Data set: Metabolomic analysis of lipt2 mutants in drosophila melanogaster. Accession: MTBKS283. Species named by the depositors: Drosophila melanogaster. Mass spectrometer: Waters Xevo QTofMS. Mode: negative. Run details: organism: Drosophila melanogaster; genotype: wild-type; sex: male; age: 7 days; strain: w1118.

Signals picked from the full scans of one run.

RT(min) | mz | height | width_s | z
16.04 | 61.990 | 4.1e0 | 13 | -
16.05 | 157.007 | 1.0e1 | 4 | -
16.05 | 103.042 | 4.1e0 | 6 | -
16.06 | 384.937 | 8.1e0 | 8 | -
16.07 | 102.933 | 8.4e0 | 10 | -
16.07 | 370.949 | 8.1e0 | 4 | -
16.07 | 290.999 | 7.1e0 | 6 | -
16.07 | 109.042 | 6.1e0 | 8 | -
16.07 | 179.049 | 6.1e0 | 6 | -
16.07 | 157.129 | 5.1e0 | 6 | -
16.09 | 128.006 | 1.5e1 | 6 | -
16.09 | 700.521 | 1.1e1 | 6 | -
16.10 | 351.256 | 1.0e1 | 8 | -
16.10 | 519.348 | 5.1e0 | 9 | -
16.10 | 493.364 | 5.1e0 | 8 | -
16.11 | 651.527 | 1.2e1 | 5 | -
16.11 | 329.274 | 1.1e1 | 11 | -
16.12 | 132.945 | 1.1e1 | 6 | -
16.12 | 129.977 | 1.0e1 | 6 | -
16.12 | 438.946 | 9.1e0 | 7 | -
16.13 | 113.987 | 1.4e1 | 6 | -
16.13 | 114.982 | 6.9e0 | 8 | -
16.14 | 323.217 | 1.3e1 | 8 | -
16.14 | 84.989 | 7.1e0 | 5 | -
16.14 | 60.014 | 6.1e0 | 6 | -
16.14 | 104.950 | 5.1e0 | 6 | -
16.14 | 309.015 | 4.1e0 | 7 | -
16.16 | 253.215 | 7.1e0 | 5 | -
16.16 | 699.494 | 6.1e0 | 8 | -
16.17 | 102.955 | 1.3e1 | 5 | -
16.17 | 156.995 | 1.0e1 | 6 | -
16.17 | 592.268 | 8.1e0 | 4 | -
16.17 | 129.065 | 7.1e0 | 5 | -
16.17 | 337.238 | 5.1e0 | 4 | -
16.17 | 527.455 | 4.1e0 | 6 | -
16.17 | 84.939 | 4.1e0 | 7 | -
16.18 | 506.330 | 7.1e0 | 7 | -
16.18 | 241.218 | 6.1e0 | 6 | -
16.18 | 110.976 | 6.1e0 | 6 | -
16.18 | 686.912 | 4.1e0 | 5 | -
16.18 | 918.425 | 2.0e0 | 8 | -
16.19 | 452.925 | 1.0e1 | 10 | -
16.19 | 68.995 | 4.1e0 | 9 | -
16.19 | 106.036 | 3.0e0 | 6 | -
16.20 | 98.939 | 1.4e1 | 13 | -
16.20 | 520.922 | 8.1e0 | 6 | -
16.20 | 90.026 | 4.6e0 | 9 | -
16.22 | 351.243 | 1.3e1 | 6 | -
16.22 | 696.498 | 6.1e0 | 4 | -
16.22 | 288.996 | 5.1e0 | 8 | -
16.22 | 118.993 | 4.1e0 | 6 | -
16.22 | 828.587 | 3.0e0 | 6 | -
16.22 | 808.909 | 2.0e0 | 6 | -
16.23 | 91.000 | 1.4e1 | 8 | -
16.23 | 197.002 | 1.1e1 | 9 | -
16.23 | 227.196 | 1.0e1 | 7 | -
16.23 | 182.987 | 7.1e0 | 4 | -
16.24 | 75.005 | 4.1e0 | 10 | -
16.24 | 284.632 | 3.0e0 | 5 | -
16.25 | 465.357 | 9.1e0 | 5 | -
16.25 | 61.017 | 2.0e0 | 6 | -
16.26 | 166.994 | 6.5e0 | 9 | -
16.26 | 311.298 | 6.1e0 | 5 | -
16.26 | 97.013 | 6.1e0 | 8 | -
16.27 | 234.981 | 1.4e1 | 9 | -
16.27 | 403.256 | 6.1e0 | 6 | -
16.27 | 121.023 | 6.1e0 | 5 | -
16.27 | 742.551 | 5.1e0 | 4 | -
16.27 | 173.124 | 3.0e0 | 4 | -
16.29 | 87.047 | 4.1e0 | 4 | -
16.29 | 142.817 | 3.0e0 | 6 | -
16.30 | 729.555 | 1.3e1 | 3 | -
16.30 | 330.962 | 8.1e0 | 5 | -
16.31 | 125.041 | 8.8e0 | 11 | -
16.31 | 306.934 | 3.0e0 | 6 | -
16.31 | 61.985 | 3.0e0 | 8 | -
16.32 | 323.225 | 1.2e1 | 10 | -
16.32 | 60.019 | 9.1e0 | 8 | -
16.33 | 468.944 | 3.0e0 | 8 | -
16.34 | 142.437 | 5.1e0 | 8 | -
16.36 | 370.965 | 1.4e1 | 15 | -
16.36 | 711.555 | 7.3e0 | 5 | -
16.36 | 141.221 | 3.7e0 | 7 | -
16.37 | 738.908 | 3.0e0 | 6 | -
16.39 | 329.271 | 1.0e1 | 4 | -
16.39 | 61.985 | 3.0e0 | 8 | -
16.40 | 129.978 | 8.4e0 | 15 | -
16.40 | 169.085 | 3.0e0 | 5 | -
16.40 | 61.989 | 3.0e0 | 6 | -
16.41 | 234.985 | 1.4e1 | 6 | -
16.41 | 82.947 | 5.1e0 | 11 | -
16.41 | 103.036 | 4.1e0 | 7 | -
16.43 | 505.341 | 1.2e1 | 8 | -
16.43 | 125.041 | 1.0e1 | 8 | -
16.44 | 102.957 | 1.3e1 | 9 | -
16.44 | 84.991 | 1.1e1 | 6 | -
16.44 | 301.238 | 9.1e0 | 15 | -
16.44 | 305.027 | 8.1e0 | 7 | -
16.44 | 506.944 | 7.1e0 | 3 | -
16.44 | 155.062 | 3.0e0 | 7 | -
16.46 | 98.943 | 1.2e1 | 6 | -
16.46 | 505.320 | 1.1e1 | 6 | -
16.46 | 588.933 | 7.1e0 | 6 | -
16.46 | 118.991 | 4.1e0 | 6 | -
16.47 | 269.247 | 9.1e0 | 13 | -
16.47 | 166.996 | 7.1e0 | 6 | -
16.47 | 135.039 | 5.1e0 | 5 | -
16.47 | 100.015 | 2.0e0 | 8 | -
16.48 | 132.940 | 1.0e1 | 7 | -
16.48 | 129.973 | 7.1e0 | 8 | -
16.48 | 68.996 | 5.1e0 | 6 | -
16.48 | 330.279 | 5.1e0 | 4 | -
16.48 | 113.179 | 3.0e0 | 6 | -
16.50 | 87.012 | 4.1e0 | 6 | -
16.50 | 686.902 | 3.0e0 | 5 | -
16.50 | 548.899 | 3.0e0 | 4 | -
16.51 | 221.002 | 6.0e0 | 6 | -
16.52 | 60.016 | 8.1e0 | 6 | -
16.52 | 115.074 | 6.1e0 | 6 | -
16.52 | 115.914 | 4.1e0 | 6 | -
16.53 | 351.246 | 1.1e1 | 6 | -
16.53 | 94.977 | 6.1e0 | 3 | -
16.53 | 126.934 | 5.7e0 | 5 | -
16.54 | 387.107 | 8.1e0 | 9 | -
16.54 | 144.116 | 3.0e0 | 6 | -
16.54 | 361.224 | 3.0e0 | 5 | -
16.55 | 370.965 | 1.2e1 | 6 | -
16.55 | 171.137 | 5.4e0 | 3 | -
16.57 | 103.037 | 4.1e0 | 6 | -
16.57 | 341.256 | 2.0e0 | 4 | -
16.58 | 111.020 | 5.1e0 | 3 | -
16.58 | 212.972 | 5.1e0 | 7 | -
16.59 | 125.040 | 6.1e0 | 6 | -
16.59 | 506.327 | 6.1e0 | 7 | -
16.59 | 237.085 | 3.0e0 | 6 | -
16.60 | 230.865 | 1.1e1 | 6 | -
16.60 | 285.271 | 9.1e0 | 8 | -
16.60 | 135.038 | 5.1e0 | 4 | -
16.61 | 121.029 | 7.1e0 | 11 | -
16.61 | 115.073 | 4.7e0 | 6 | -
16.61 | 123.014 | 3.2e0 | 4 | -
16.64 | 84.943 | 4.1e0 | 6 | -
16.65 | 84.993 | 7.1e0 | 8 | -
16.65 | 114.990 | 4.1e0 | 6 | -
16.66 | 75.010 | 4.1e0 | 4 | -
16.68 | 96.959 | 1.0e1 | 4 | -
16.68 | 111.023 | 8.1e0 | 4 | -
16.68 | 59.967 | 3.0e0 | 6 | -
16.71 | 118.968 | 9.5e0 | 4 | -
16.72 | 128.440 | 4.1e0 | 6 | -
16.74 | 91.002 | 6.1e0 | 4 | -
16.75 | 96.963 | 9.1e0 | 4 | -
16.76 | 178.941 | 5.1e0 | 5 | -
16.83 | 145.940 | 1.3e1 | 8 | -
16.83 | 201.018 | 1.0e1 | 4 | -
16.85 | 142.979 | 1.1e1 | 6 | -
16.88 | 60.016 | 5.1e0 | 4 | -
16.89 | 183.971 | 6.4e0 | 9 | -
16.90 | 126.952 | 1.4e1 | 9 | -
16.90 | 400.957 | 1.1e1 | 5 | -
16.90 | 328.850 | 5.1e0 | 8 | -
16.92 | 156.931 | 1.4e1 | 6 | -
16.92 | 380.898 | 1.4e1 | 6 | -
16.92 | 112.938 | 1.3e1 | 6 | -
16.92 | 342.861 | 1.2e1 | 6 | -
16.92 | 190.891 | 1.0e1 | 4 | -
16.92 | 171.943 | 9.1e0 | 4 | -
16.92 | 98.909 | 9.0e0 | 5 | -
16.92 | 388.862 | 7.4e0 | 4 | -
16.92 | 100.900 | 4.1e0 | 6 | -
16.93 | 132.869 | 1.4e1 | 7 | -
16.93 | 324.976 | 1.4e1 | 8 | -
16.93 | 116.934 | 1.2e1 | 9 | -
16.93 | 196.981 | 8.4e0 | 6 | -
16.93 | 91.004 | 3.0e0 | 6 | -
16.94 | 160.944 | 1.2e1 | 6 | -
16.94 | 144.978 | 5.6e0 | 6 | -
16.94 | 127.958 | 4.1e0 | 8 | -
17.03 | 119.035 | 1.0e1 | 8 | -
17.03 | 223.029 | 3.0e0 | 6 | -
17.04 | 308.961 | 4.1e0 | 6 | -
17.04 | 201.028 | 4.1e0 | 10 | -
17.07 | 361.938 | 2.0e0 | 4 | -
17.08 | 174.954 | 1.1e1 | 6 | -
17.09 | 142.977 | 1.2e1 | 8 | -
17.11 | 204.000 | 6.1e0 | 6 | -
17.16 | 182.960 | 1.2e1 | 3 | -
17.16 | 132.866 | 6.1e0 | 6 | -
17.17 | 229.946 | 2.0e0 | 4 | -
17.18 | 168.947 | 8.1e0 | 8 | -
17.18 | 142.018 | 5.1e0 | 4 | -
17.21 | 231.975 | 1.4e1 | 9 | -
17.22 | 179.006 | 4.1e0 | 8 | -
17.22 | 124.955 | 4.1e0 | 6 | -
17.23 | 142.021 | 9.1e0 | 6 | -
17.23 | 184.957 | 8.1e0 | 7 | -
17.27 | 116.926 | 1.3e1 | 10 | -
17.27 | 226.956 | 8.7e0 | 4 | -
17.28 | 249.974 | 1.0e1 | 6 | -
17.29 | 244.968 | 1.2e1 | 11 | -
